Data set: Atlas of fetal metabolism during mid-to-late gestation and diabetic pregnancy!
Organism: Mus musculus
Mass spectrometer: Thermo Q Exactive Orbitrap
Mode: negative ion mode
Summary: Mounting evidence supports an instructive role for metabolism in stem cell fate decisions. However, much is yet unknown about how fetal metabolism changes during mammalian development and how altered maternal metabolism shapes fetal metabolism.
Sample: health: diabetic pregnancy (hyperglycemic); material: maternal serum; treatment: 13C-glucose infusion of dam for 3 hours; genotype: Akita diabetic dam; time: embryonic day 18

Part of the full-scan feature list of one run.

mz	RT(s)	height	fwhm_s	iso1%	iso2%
146.044	484	3.8e5	24	-	-
504.124	484	3.4e5	16	-	-
800.116	484	2.7e5	13	96	-
253.030	484	2.4e5	34	-	-
74.023	484	2.3e5	21	-	-
811.101	484	2.0e5	13	-	-
153.997	484	1.6e5	18	-	-
291.143	484	1.6e5	33	-	-
212.064	484	1.5e5	12	-	-
256.054	484	1.5e5	16	-	-
605.140	484	1.3e5	16	-	-
792.628	484	1.3e5	9	-	-
123.041	484	1.3e5	21	-	-
291.122	484	1.2e5	24	-	-
86.022	484	8.8e4	21	-	-
114.054	484	7.1e4	28	-	-
313.107	487	4.8e5	19	-	-
488.146	487	4.3e5	12	43	-
335.033	487	3.9e5	22	-	-
291.131	487	3.6e5	18	-	-
313.021	487	2.7e5	18	-	-
110.007	487	1.7e5	9	-	-
314.988	487	1.4e5	16	-	-
252.017	490	2.4e5	16	-	-
242.995	490	1.1e5	19	-	-
166.028	490	1.0e5	22	-	-
802.204	490	7.6e4	12	-	-
130.086	490	7.1e4	110	-	-
160.060	493	4.8e5	16	-	-
341.997	493	2.2e5	19	-	-
130.049	493	8.0e4	22	-	-
182.954	493	7.7e4	9	-	-
649.092	493	7.2e4	12	-	-
281.247	493	3.5e4	91	-	-
166.021	496	3.4e5	28	11	-
84.007	496	2.6e5	532	-	-
150.038	496	2.2e5	19	-	-
131.033	496	1.9e5	22	-	-
607.129	496	1.9e5	12	-	-
115.038	496	1.3e5	86	-	-
